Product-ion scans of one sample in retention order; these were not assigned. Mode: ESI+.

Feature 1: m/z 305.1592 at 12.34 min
178.0454 = 8, 195.9920 = 7, 225.1303 = 13, 233.0066 = 8, 246.1463 = 4, 269.2320 = 6, 285.2151 = 7, 303.1403 = 10, 303.2096 = 14, 305.1578 = 100

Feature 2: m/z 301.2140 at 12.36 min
95.0905 = 17, 103.0764 = 12, 128.9655 = 9, 133.1048 = 15, 135.0012 = 11, 184.8922 = 14, 235.8985 = 13, 238.1228 = 11, 239.2389 = 10, 240.1756 = 10
240.2419 = 11, 245.1825 = 11, 257.2119 = 9, 257.2465 = 30, 258.2503 = 45, 259.2862 = 15, 261.1431 = 9, 276.2548 = 10, 298.3156 = 13, 299.1239 = 11
299.1515 = 14, 301.2105 = 100

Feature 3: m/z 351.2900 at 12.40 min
93.0734 = 8, 95.0905 = 9, 111.0630 = 11, 184.0688 = 9, 218.0294 = 8, 251.2714 = 8, 264.2720 = 9, 279.2272 = 7, 301.7558 = 11, 309.2173 = 28
310.2216 = 14, 310.7489 = 9, 311.2307 = 19, 314.2097 = 9, 319.7584 = 8, 327.2315 = 8, 329.2389 = 11, 331.3022 = 14, 333.1993 = 8, 349.1805 = 49
349.2711 = 8, 351.2855 = 100

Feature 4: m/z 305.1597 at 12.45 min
121.9116 = 6, 145.1107 = 7, 161.1322 = 5, 191.1412 = 6, 197.0914 = 5, 230.2022 = 6, 257.0269 = 5, 261.1882 = 6, 285.2220 = 5, 286.2212 = 5
303.1301 = 6, 305.1556 = 100

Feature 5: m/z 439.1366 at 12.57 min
116.0509 = 9, 168.0925 = 9, 172.1144 = 100, 177.1572 = 7, 199.1506 = 8, 212.2328 = 7, 213.1587 = 7, 215.1158 = 8, 230.2507 = 7, 230.9368 = 7
234.2329 = 8, 239.1839 = 7, 240.2624 = 8, 310.3077 = 21, 396.4068 = 7, 397.2513 = 7, 399.1257 = 7, 399.1930 = 54, 401.1941 = 12, 421.3198 = 10
437.3199 = 6, 437.3942 = 6

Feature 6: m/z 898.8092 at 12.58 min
522.5970 = 100, 523.5997 = 45, 524.6053 = 11

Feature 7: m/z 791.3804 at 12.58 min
116.0528 = 6, 125.0009 = 6, 172.1153 = 25, 173.1190 = 9, 184.0740 = 47, 185.0779 = 5, 415.1685 = 100, 416.1710 = 32, 417.1660 = 35, 543.4930 = 5
605.5344 = 5, 787.6589 = 5, 788.6265 = 14

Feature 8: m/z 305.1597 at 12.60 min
107.9705 = 5, 153.0069 = 4, 157.0983 = 4, 175.1472 = 4, 198.0736 = 6, 245.0148 = 6, 256.0455 = 6, 260.1219 = 5, 285.2931 = 10, 289.2057 = 5
301.3315 = 5, 303.1548 = 6, 303.1791 = 5, 303.2657 = 5, 305.1570 = 100

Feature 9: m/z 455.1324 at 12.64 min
108.0841 = 9, 116.0506 = 18, 117.0650 = 14, 149.1346 = 12, 159.0196 = 10, 167.9995 = 10, 172.1135 = 16, 179.1386 = 10, 196.9742 = 9, 239.1468 = 10
256.2172 = 8, 300.1439 = 9, 388.8510 = 8, 415.1866 = 100, 416.1884 = 21, 417.1797 = 14, 433.3338 = 9, 438.3464 = 8, 452.5213 = 26, 453.3345 = 9
453.5248 = 28, 455.1310 = 10

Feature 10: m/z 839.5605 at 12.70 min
135.0021 = 20, 146.9723 = 14, 172.1139 = 34, 184.0716 = 91, 211.1122 = 15, 415.1859 = 77, 416.1913 = 15, 417.1872 = 43, 447.3528 = 100, 448.3556 = 32
524.5981 = 15, 652.5939 = 14, 653.6001 = 18, 654.6127 = 22, 656.6180 = 20, 776.5436 = 14, 776.5961 = 15, 777.6021 = 13, 835.6608 = 33, 836.5981 = 16
836.6683 = 67, 837.6800 = 51

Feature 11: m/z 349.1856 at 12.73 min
98.9799 = 6, 125.0018 = 7, 138.1409 = 8, 166.0677 = 7, 184.0714 = 25, 184.8923 = 7, 245.1203 = 6, 259.1754 = 8, 264.2684 = 20, 265.2014 = 5
278.2805 = 5, 280.9360 = 6, 306.2809 = 7, 308.2589 = 6, 311.2361 = 5, 319.1184 = 5, 329.2408 = 6, 335.1573 = 4, 343.2867 = 9, 347.1879 = 6
347.3437 = 7, 349.1827 = 100

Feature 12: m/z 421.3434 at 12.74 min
95.0828 = 53, 116.0525 = 47, 135.1191 = 29, 158.9618 = 31, 172.1140 = 100, 177.1635 = 35, 184.0705 = 53, 185.0736 = 35, 204.0990 = 31, 212.9260 = 33
224.0238 = 44, 226.9525 = 33, 275.1717 = 60, 299.9996 = 32, 301.0043 = 46, 310.3137 = 61, 318.0049 = 56, 318.0314 = 39, 332.3029 = 29, 355.0150 = 37
402.7754 = 35, 419.3053 = 37

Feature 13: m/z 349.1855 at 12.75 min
111.1260 = 8, 154.0646 = 8, 166.0652 = 7, 177.1622 = 5, 182.9570 = 5, 184.0735 = 32, 222.2194 = 7, 256.2613 = 6, 262.2473 = 9, 264.2661 = 20
265.2694 = 5, 289.2458 = 6, 306.2809 = 4, 309.2065 = 9, 312.1707 = 6, 333.2822 = 6, 334.2757 = 8, 343.2867 = 8, 346.2169 = 6, 347.1730 = 7
347.2138 = 8, 349.1811 = 100

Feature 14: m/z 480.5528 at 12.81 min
133.0999 = 7, 135.0032 = 10, 149.1367 = 8, 167.9964 = 7, 172.1109 = 7, 173.1112 = 8, 203.1040 = 10, 216.9256 = 13, 217.1074 = 10, 240.2276 = 7
244.1672 = 8, 351.2184 = 10, 378.3222 = 8, 411.8759 = 10, 439.1360 = 16, 441.1289 = 17, 461.3242 = 7, 477.3320 = 11, 478.3303 = 17, 478.4353 = 40
478.9162 = 10, 480.5459 = 100

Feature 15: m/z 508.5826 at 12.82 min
95.0826 = 7, 152.0429 = 7, 213.1289 = 9, 240.2615 = 12, 256.2993 = 7, 270.3246 = 8, 271.3255 = 7, 282.2813 = 7, 295.2328 = 7, 369.3070 = 6
382.3120 = 8, 393.3445 = 6, 412.4092 = 8, 466.2016 = 7, 467.1904 = 14, 479.3344 = 8, 498.2577 = 8, 499.9294 = 8, 506.3800 = 7, 506.4683 = 7
506.5761 = 11, 508.5788 = 100

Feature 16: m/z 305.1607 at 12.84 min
105.0719 = 8, 123.0875 = 8, 178.0582 = 7, 204.0836 = 5, 253.1167 = 8, 285.2581 = 5, 287.2616 = 5, 303.3198 = 6, 305.1565 = 100

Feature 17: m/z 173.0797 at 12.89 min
134.0980 = 8, 149.0756 = 11, 159.1017 = 10, 173.0774 = 100

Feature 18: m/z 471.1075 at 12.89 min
116.0511 = 48, 117.0536 = 18, 128.1481 = 20, 134.9983 = 17, 172.1164 = 100, 173.1198 = 21, 184.8887 = 21, 190.0687 = 18, 200.9490 = 15, 205.0824 = 15
269.0187 = 15, 270.9807 = 20, 324.2856 = 20, 333.3253 = 14, 418.2934 = 19, 453.3392 = 14, 454.1701 = 15, 455.2820 = 17, 468.3128 = 16, 468.4508 = 27
469.3576 = 31, 469.4613 = 48

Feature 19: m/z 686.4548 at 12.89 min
124.9223 = 64, 135.1023 = 85, 184.0712 = 83, 185.0728 = 92, 339.2994 = 85, 350.1592 = 68, 356.2182 = 77, 367.3544 = 100, 459.2568 = 68, 481.8987 = 67
526.8874 = 77, 577.4217 = 71, 596.4805 = 95, 608.0310 = 81, 612.6724 = 69, 623.3389 = 81, 638.1332 = 64, 656.1561 = 77, 683.4660 = 75, 683.7442 = 73
683.9471 = 65, 684.6343 = 96

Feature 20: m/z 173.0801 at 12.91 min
137.9602 = 13, 145.0715 = 13, 159.0937 = 10, 160.0972 = 13, 173.0769 = 100

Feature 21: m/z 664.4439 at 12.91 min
121.0971 = 46, 123.0408 = 44, 144.0785 = 40, 217.1214 = 44, 257.2681 = 34, 264.2674 = 35, 311.2923 = 100, 320.8576 = 34, 343.1817 = 37, 408.9557 = 38
421.2452 = 37, 425.3521 = 32, 521.5059 = 35, 583.0349 = 32, 621.4916 = 34, 624.7952 = 39, 638.0624 = 36, 647.6255 = 38, 661.4861 = 34, 662.5237 = 32
662.6046 = 37, 662.6570 = 55

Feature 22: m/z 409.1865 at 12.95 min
116.0530 = 14, 117.0525 = 5, 128.1427 = 4, 130.0680 = 5, 130.1472 = 4, 153.1560 = 5, 172.1140 = 100, 173.1183 = 6, 174.1123 = 6, 184.0716 = 10
185.0809 = 5, 202.9898 = 4, 204.0868 = 33, 205.0912 = 7, 206.0786 = 12, 264.2703 = 7, 265.2668 = 6, 367.3234 = 5, 369.2751 = 5, 406.3336 = 4

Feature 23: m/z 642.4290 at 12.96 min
135.0025 = 3, 150.1273 = 3, 172.1085 = 4, 173.0763 = 3, 252.8750 = 5, 255.2223 = 3, 259.1287 = 4, 265.2708 = 3, 302.1689 = 4, 310.3084 = 3
434.1096 = 4, 473.0932 = 3, 477.3255 = 3, 541.3647 = 3, 573.4149 = 3, 622.6105 = 3, 623.5361 = 3, 627.3436 = 3, 639.3940 = 3, 639.9089 = 4
640.3203 = 3, 642.4194 = 100

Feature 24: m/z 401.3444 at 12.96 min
95.0860 = 51, 107.0863 = 49, 109.0954 = 45, 121.1012 = 52, 123.0848 = 51, 140.9871 = 48, 145.0989 = 75, 159.1133 = 54, 162.1101 = 48, 184.0737 = 66
193.1924 = 50, 206.1577 = 53, 211.1440 = 100, 225.1593 = 52, 253.1979 = 50, 296.8957 = 46, 348.9899 = 45, 383.3315 = 54, 390.2384 = 53, 391.3440 = 55
392.3406 = 47, 399.3808 = 54

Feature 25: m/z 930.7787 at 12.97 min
172.1117 = 12, 216.9216 = 10, 226.9449 = 7, 266.2506 = 8, 270.9684 = 9, 279.9176 = 8, 280.0175 = 7, 423.3055 = 9, 517.1103 = 8, 519.0800 = 8
522.5919 = 100, 523.5989 = 70, 524.5953 = 9, 542.4766 = 10, 564.8499 = 8, 569.4567 = 7, 653.8522 = 7, 666.4763 = 10, 709.4157 = 9, 725.5488 = 14
793.5393 = 10, 835.6435 = 9

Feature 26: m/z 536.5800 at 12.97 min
105.0653 = 10, 144.0806 = 12, 150.1194 = 10, 173.0659 = 11, 245.1403 = 10, 250.2110 = 10, 260.9387 = 9, 282.2749 = 9, 284.2918 = 21, 284.3300 = 12
292.2605 = 11, 339.8893 = 9, 471.8368 = 12, 494.3442 = 9, 495.2391 = 10, 497.3694 = 10, 499.3087 = 10, 499.5221 = 10, 520.5704 = 14, 534.5025 = 13
534.9843 = 13, 536.5720 = 100

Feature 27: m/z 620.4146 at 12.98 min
264.2711 = 50, 321.2418 = 19, 323.2487 = 56, 324.2614 = 30, 331.9500 = 27, 393.9673 = 23, 413.9717 = 28, 416.9641 = 25, 455.9800 = 39, 457.9919 = 27
475.9843 = 20, 477.9824 = 66, 478.9830 = 27, 522.6093 = 22, 539.9987 = 100, 541.0023 = 39, 558.0103 = 45, 579.0131 = 20, 604.5977 = 26, 617.4845 = 22
617.5566 = 25, 618.4944 = 41

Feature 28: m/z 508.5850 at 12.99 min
107.9653 = 54, 156.1353 = 45, 172.9904 = 47, 257.2960 = 48, 270.3162 = 58, 271.1895 = 42, 284.2860 = 39, 284.3229 = 54, 304.9668 = 57, 343.1622 = 47
369.3507 = 46, 381.3026 = 54, 439.3578 = 46, 451.8091 = 45, 469.3237 = 39, 471.0961 = 65, 505.4484 = 58, 506.2247 = 100, 506.3098 = 43, 506.4302 = 50
506.4659 = 79, 506.5560 = 68

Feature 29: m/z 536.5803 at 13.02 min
114.0560 = 8, 173.0735 = 8, 192.9570 = 8, 215.7826 = 8, 255.9314 = 8, 282.2728 = 14, 284.2289 = 9, 284.2883 = 24, 284.3313 = 9, 378.3857 = 7
403.2754 = 7, 467.3423 = 13, 477.3204 = 7, 479.3444 = 7, 497.3664 = 7, 504.2920 = 7, 512.0353 = 7, 525.6434 = 7, 534.2059 = 7, 534.4451 = 7
534.6605 = 8, 536.5727 = 100

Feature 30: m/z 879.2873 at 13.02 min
116.0498 = 11, 146.9801 = 8, 165.1622 = 7, 172.1140 = 21, 226.9499 = 11, 325.0302 = 7, 357.0511 = 8, 432.3361 = 7, 471.1008 = 100, 472.1002 = 26
473.0973 = 51, 474.0942 = 11, 482.3381 = 9, 492.4565 = 7, 494.5558 = 17, 522.5901 = 12, 523.8973 = 7, 593.4054 = 8, 626.5838 = 8, 727.4227 = 9
772.5393 = 7, 810.6115 = 11

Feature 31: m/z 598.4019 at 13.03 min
125.0962 = 47, 144.0780 = 38, 150.1241 = 82, 163.1530 = 47, 173.0755 = 65, 213.1828 = 47, 247.2385 = 45, 283.2592 = 100, 297.2755 = 86, 298.2799 = 54
449.3588 = 63, 464.3442 = 43, 465.2087 = 46, 506.2668 = 40, 579.0091 = 43, 579.3530 = 61, 579.5273 = 46, 595.4482 = 51, 595.4924 = 41, 595.9128 = 65
596.5087 = 46, 596.8281 = 41

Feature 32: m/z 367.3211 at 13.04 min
131.0817 = 51, 150.1265 = 24, 184.0731 = 59, 213.1828 = 51, 214.1602 = 30, 218.1071 = 46, 267.2676 = 37, 273.8736 = 27, 285.2834 = 29, 296.9021 = 26
299.9619 = 30, 301.2075 = 38, 309.2005 = 34, 313.2556 = 39, 319.1406 = 32, 327.2225 = 40, 329.2398 = 70, 350.3478 = 32, 356.2881 = 33, 365.0907 = 32
365.1332 = 100, 365.2216 = 40

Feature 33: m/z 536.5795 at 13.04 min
135.0023 = 44, 150.1242 = 63, 264.2665 = 57, 284.2911 = 83, 329.2433 = 48, 407.3059 = 60, 421.3500 = 64, 463.3383 = 43, 466.2305 = 58, 466.3964 = 50
469.3451 = 48, 479.3525 = 44, 492.5405 = 45, 493.3180 = 100, 495.4333 = 51, 498.3730 = 45, 500.7632 = 52, 533.3231 = 46, 533.4500 = 57, 534.3654 = 51
534.4351 = 54, 534.9912 = 61

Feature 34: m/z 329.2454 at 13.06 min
131.0794 = 25, 135.1202 = 44, 163.1453 = 26, 261.1386 = 26, 262.1241 = 36, 268.2574 = 19, 271.2876 = 24, 272.2521 = 21, 285.2767 = 30, 286.2766 = 100
287.2832 = 35, 294.2196 = 35, 302.1199 = 24, 304.2857 = 19, 312.1187 = 29, 327.1540 = 14, 327.2188 = 20, 327.2620 = 29

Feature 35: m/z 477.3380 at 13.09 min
107.0509 = 16, 122.0181 = 14, 127.9785 = 18, 134.9998 = 15, 147.1154 = 19, 173.0799 = 16, 174.1116 = 16, 179.1367 = 19, 190.8999 = 14, 228.2623 = 16
270.9716 = 35, 310.3022 = 14, 406.3258 = 14, 431.3429 = 16, 435.3080 = 15, 435.3490 = 15, 435.3966 = 15, 438.2959 = 30, 474.2940 = 16, 474.3806 = 31
474.4230 = 24, 475.3179 = 100

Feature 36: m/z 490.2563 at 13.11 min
109.1011 = 47, 135.1060 = 50, 150.1265 = 92, 158.9650 = 57, 176.0521 = 53, 185.8927 = 47, 229.1679 = 52, 268.2535 = 48, 305.0700 = 57, 334.1628 = 54
336.1119 = 77, 353.9169 = 62, 361.0978 = 78, 373.0842 = 71, 398.2940 = 51, 446.8130 = 52, 447.3305 = 79, 473.3143 = 47, 487.1094 = 100, 487.4173 = 82
488.1097 = 57, 488.4114 = 68

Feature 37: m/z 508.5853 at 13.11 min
121.0985 = 39, 128.8918 = 40, 161.0797 = 32, 174.1034 = 34, 208.1131 = 39, 210.0670 = 37, 210.1161 = 41, 224.9994 = 34, 238.1294 = 40, 256.2937 = 46
268.2926 = 39, 303.1473 = 34, 328.1762 = 38, 365.1695 = 37, 465.3125 = 39, 469.3695 = 33, 471.1064 = 36, 505.4460 = 33, 506.2220 = 36, 506.4022 = 36
506.4646 = 100, 506.5417 = 48

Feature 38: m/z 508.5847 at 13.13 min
143.0163 = 48, 158.0978 = 45, 167.9869 = 56, 241.0710 = 48, 242.2745 = 61, 253.2598 = 53, 256.2918 = 100, 266.0186 = 51, 271.2800 = 52, 271.3061 = 74
284.2914 = 62, 284.3271 = 57, 421.3482 = 46, 464.3122 = 48, 492.5516 = 47, 504.5403 = 56, 505.3479 = 49, 505.4510 = 79, 506.2672 = 60, 506.4260 = 46
506.4735 = 99, 506.5569 = 64

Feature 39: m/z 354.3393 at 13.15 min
97.0419 = 32, 109.0989 = 34, 113.0758 = 33, 134.9995 = 31, 168.0153 = 44, 182.1938 = 38, 184.0730 = 100, 185.0713 = 31, 217.0787 = 36, 219.0978 = 32
264.2655 = 51, 265.2726 = 31, 267.2697 = 29, 270.9687 = 32, 288.1973 = 39, 290.0788 = 30, 313.2851 = 64, 315.2440 = 30, 331.2475 = 31, 331.2986 = 40
332.3277 = 47, 352.3535 = 53

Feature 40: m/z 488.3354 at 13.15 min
116.0504 = 73, 151.1200 = 78, 158.9598 = 95, 159.1305 = 83, 174.1085 = 100, 221.1410 = 76, 226.9497 = 73, 270.9687 = 73, 309.9345 = 71, 324.3547 = 81
329.6882 = 95, 353.8229 = 73, 419.2797 = 83, 445.3054 = 76, 447.3174 = 75, 448.3461 = 92, 449.3332 = 81, 463.3565 = 86, 480.4891 = 84, 485.3655 = 79
486.3700 = 75, 486.4781 = 79

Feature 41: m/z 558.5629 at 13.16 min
150.1235 = 56, 164.9161 = 59, 184.8899 = 64, 203.9082 = 55, 218.9270 = 59, 255.0524 = 58, 268.2597 = 55, 311.2943 = 58, 311.8575 = 58, 352.9026 = 79
353.9240 = 56, 354.8869 = 100, 373.2260 = 66, 390.2914 = 64, 476.3929 = 61, 489.3312 = 56, 513.4392 = 67, 514.2874 = 59, 555.3939 = 66, 555.4455 = 74
555.4783 = 55, 556.4781 = 82

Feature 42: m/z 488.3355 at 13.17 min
116.0559 = 63, 134.1039 = 58, 156.1373 = 63, 158.9628 = 57, 174.1113 = 75, 240.2377 = 70, 242.2810 = 60, 312.3008 = 57, 334.3047 = 62, 413.2870 = 67
423.3160 = 79, 442.1097 = 65, 444.3219 = 62, 445.2979 = 68, 445.4068 = 64, 446.3336 = 61, 450.9895 = 73, 473.2884 = 68, 477.3365 = 79, 485.3949 = 62
486.2339 = 71, 486.3928 = 100

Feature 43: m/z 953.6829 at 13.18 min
156.1398 = 29, 168.9636 = 34, 200.9551 = 34, 202.9887 = 27, 228.1147 = 29, 244.9835 = 29, 270.9789 = 100, 310.9868 = 28, 360.9452 = 29, 371.2260 = 27
379.9308 = 38, 494.5887 = 31, 577.4894 = 27, 581.5233 = 26, 592.3570 = 34, 617.2084 = 27, 652.7709 = 29, 692.8085 = 27, 814.5974 = 29, 832.5304 = 28
888.7644 = 31, 950.7379 = 31

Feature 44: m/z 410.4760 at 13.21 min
139.1366 = 42, 150.1276 = 43, 172.1097 = 43, 178.1753 = 48, 184.0702 = 38, 184.8866 = 49, 186.2176 = 61, 189.0090 = 42, 217.1075 = 57, 217.1926 = 41
226.2122 = 39, 246.2460 = 43, 254.2676 = 46, 255.9332 = 45, 264.2654 = 100, 287.1911 = 51, 335.2146 = 50, 342.7922 = 74, 376.6946 = 44, 389.2662 = 61
391.3067 = 36, 408.3458 = 68

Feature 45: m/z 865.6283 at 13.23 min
146.9848 = 6, 150.1255 = 8, 177.1153 = 6, 184.0730 = 6, 216.0924 = 6, 226.9517 = 7, 363.1585 = 6, 480.5494 = 6, 493.3091 = 5, 494.3193 = 7
494.5641 = 16, 495.3508 = 7, 496.3416 = 6, 543.4913 = 7, 552.3306 = 6, 861.5258 = 8, 862.6770 = 6, 863.5504 = 8, 863.5903 = 5, 863.6836 = 7
864.0512 = 7, 865.6237 = 100

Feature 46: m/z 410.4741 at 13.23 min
171.0030 = 8, 184.0733 = 7, 186.2186 = 17, 191.9986 = 7, 241.1430 = 9, 244.2091 = 8, 250.1854 = 8, 254.0659 = 6, 264.2676 = 14, 265.2813 = 7
284.2425 = 8, 294.1551 = 7, 295.8950 = 6, 343.2549 = 7, 349.1685 = 8, 349.3024 = 8, 355.2865 = 7, 369.2825 = 6, 391.3680 = 6, 401.8509 = 7
408.2594 = 8, 410.4739 = 100

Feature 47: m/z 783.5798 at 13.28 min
122.0948 = 17, 146.9792 = 22, 150.1298 = 18, 184.0737 = 26, 189.0284 = 9, 200.9518 = 9, 252.0862 = 9, 264.2688 = 10, 315.8737 = 10, 393.2967 = 100
394.3054 = 54, 395.3100 = 10, 413.2653 = 64, 414.2695 = 22, 446.3218 = 10, 480.3425 = 11, 508.8607 = 11, 689.1179 = 11, 700.6541 = 10, 707.5773 = 9
779.5659 = 25, 781.5150 = 12

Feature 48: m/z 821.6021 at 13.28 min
135.0012 = 8, 146.9818 = 9, 150.1278 = 22, 164.1498 = 10, 184.0731 = 18, 217.1020 = 9, 222.0177 = 7, 227.0815 = 8, 301.1479 = 11, 375.1776 = 8
393.2964 = 13, 413.2646 = 14, 440.9188 = 7, 483.3568 = 8, 495.3002 = 7, 639.5747 = 8, 709.2564 = 8, 753.5953 = 8, 817.6607 = 9, 818.0411 = 8
818.6884 = 12, 821.5935 = 100

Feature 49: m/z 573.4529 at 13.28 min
122.1007 = 6, 147.1193 = 7, 150.1265 = 7, 172.1128 = 7, 173.0776 = 7, 174.0109 = 6, 193.0444 = 7, 348.1457 = 7, 365.1567 = 10, 366.1625 = 8
367.1541 = 8, 368.1557 = 7, 404.1505 = 7, 475.3697 = 16, 476.3661 = 9, 530.4498 = 9, 531.4495 = 8, 570.3730 = 23, 570.4823 = 12, 570.5796 = 7
571.4262 = 18, 573.4478 = 100

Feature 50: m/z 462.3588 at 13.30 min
135.0058 = 4, 147.0735 = 3, 166.0868 = 3, 189.0229 = 3, 192.9946 = 3, 205.9449 = 3, 226.9528 = 3, 232.1690 = 3, 273.2406 = 3, 293.2365 = 4
358.3112 = 3, 390.2687 = 3, 393.2861 = 3, 394.8704 = 4, 422.3059 = 3, 431.2728 = 4, 441.2782 = 3, 441.3242 = 3, 444.3144 = 4, 459.3172 = 4
460.4000 = 6, 462.3537 = 100

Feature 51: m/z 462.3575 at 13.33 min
120.9883 = 20, 135.1030 = 16, 150.1272 = 100, 151.1313 = 22, 190.0312 = 15, 226.9466 = 22, 242.2900 = 23, 243.9408 = 18, 268.9547 = 22, 325.2519 = 14
358.3097 = 14, 393.2129 = 15, 393.3048 = 22, 396.8939 = 15, 425.9702 = 21, 432.2737 = 15, 459.3088 = 17, 459.3656 = 14, 460.3127 = 20, 460.3801 = 22
460.4624 = 14, 462.3514 = 98

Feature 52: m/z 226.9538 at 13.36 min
90.9733 = 60, 97.1039 = 80, 115.9608 = 60, 125.9548 = 56, 126.9709 = 56, 128.1420 = 53, 141.0519 = 61, 143.9622 = 41, 158.9618 = 100, 163.9637 = 73
170.1212 = 48, 183.0944 = 58, 184.2106 = 68, 187.1479 = 69, 212.1659 = 54

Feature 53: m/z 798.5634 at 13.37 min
121.0896 = 5, 136.1122 = 100, 137.1151 = 12, 150.1293 = 7, 184.0741 = 22, 265.9677 = 4

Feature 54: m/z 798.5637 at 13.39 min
136.1122 = 100, 137.1158 = 18, 150.1265 = 9, 184.0738 = 18, 796.7729 = 4

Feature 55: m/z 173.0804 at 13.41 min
98.9620 = 6, 119.0586 = 9, 135.1260 = 5, 150.9751 = 8, 158.0948 = 7, 173.0772 = 100

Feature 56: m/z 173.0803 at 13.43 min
118.9652 = 5, 122.0434 = 6, 135.1018 = 8, 158.1047 = 6, 160.0965 = 10, 171.0985 = 5, 173.0784 = 100

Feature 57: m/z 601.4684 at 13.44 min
136.1063 = 14, 137.1182 = 12, 150.1250 = 32, 151.1282 = 17, 200.9545 = 17, 204.0897 = 13, 219.1741 = 13, 226.9532 = 17, 265.1590 = 15, 283.2757 = 15
302.1239 = 16, 328.1545 = 12, 350.8163 = 13, 419.3132 = 14, 464.8712 = 21, 531.3757 = 14, 555.3911 = 13, 558.5675 = 14, 599.4598 = 18, 599.4972 = 25
599.5408 = 17, 601.4622 = 100

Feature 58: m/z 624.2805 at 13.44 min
197.0605 = 5, 264.2686 = 7, 267.9436 = 5, 268.9805 = 5, 287.9439 = 5, 289.9365 = 6, 290.9302 = 8, 331.9569 = 5, 333.9494 = 6, 393.9703 = 7
413.9827 = 9, 415.9734 = 5, 416.9561 = 6, 420.8857 = 7, 475.9940 = 7, 477.9892 = 8, 540.0021 = 22, 558.0156 = 8, 559.0585 = 6, 560.5028 = 14
622.0287 = 100, 622.6121 = 7

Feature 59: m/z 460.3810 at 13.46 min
119.9942 = 17, 158.9693 = 16, 187.0307 = 15, 218.1971 = 18, 226.9465 = 16, 252.8735 = 21, 265.9581 = 23, 268.0642 = 20, 371.3298 = 19, 387.0631 = 16
393.2074 = 21, 406.3258 = 15, 418.4017 = 35, 419.4050 = 22, 427.3100 = 21, 456.3418 = 17, 457.3153 = 16, 457.4608 = 16, 458.3190 = 23, 458.3719 = 15
458.4570 = 16, 460.3786 = 100

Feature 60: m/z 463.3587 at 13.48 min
158.9617 = 5, 200.9563 = 7, 214.2522 = 12, 228.0090 = 6, 242.2831 = 10, 254.1060 = 6, 259.2426 = 6, 264.2719 = 6, 270.3310 = 8, 273.1352 = 5
319.1894 = 5, 367.3368 = 5, 377.1934 = 5, 377.2939 = 5, 393.2109 = 5, 395.3528 = 6, 403.2906 = 5, 448.3842 = 7, 460.3751 = 9, 461.3358 = 36
461.3786 = 13, 463.3532 = 100

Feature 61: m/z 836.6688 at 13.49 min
173.0781 = 100, 174.0805 = 20, 176.1438 = 5, 282.2758 = 5, 494.5693 = 4, 579.4103 = 4, 653.5953 = 7, 836.6578 = 31

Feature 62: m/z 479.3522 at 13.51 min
168.9976 = 21, 184.8868 = 25, 198.9930 = 23, 205.0775 = 20, 218.9238 = 21, 228.2195 = 23, 233.0735 = 21, 242.2775 = 33, 256.2602 = 73, 272.9807 = 21
285.2958 = 22, 336.0245 = 32, 337.3647 = 21, 352.8883 = 21, 439.1152 = 22, 439.2926 = 21, 440.2753 = 23, 441.2991 = 81, 457.1840 = 27, 476.3330 = 27
476.4303 = 23, 477.3319 = 100

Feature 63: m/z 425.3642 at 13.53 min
150.0887 = 49, 178.1649 = 63, 203.1469 = 45, 203.1696 = 43, 222.1303 = 40, 238.1658 = 47, 260.2112 = 37, 281.2228 = 39, 310.8779 = 41, 336.3200 = 32
361.0096 = 32, 379.3571 = 40, 381.3094 = 43, 385.3031 = 34, 400.0996 = 61, 423.1732 = 52, 423.2060 = 100, 423.2961 = 25, 423.3247 = 43, 423.3984 = 27

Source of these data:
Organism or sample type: Lactobacillus fermentum
Mass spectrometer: maXis
Run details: material: biofilm extract
Project: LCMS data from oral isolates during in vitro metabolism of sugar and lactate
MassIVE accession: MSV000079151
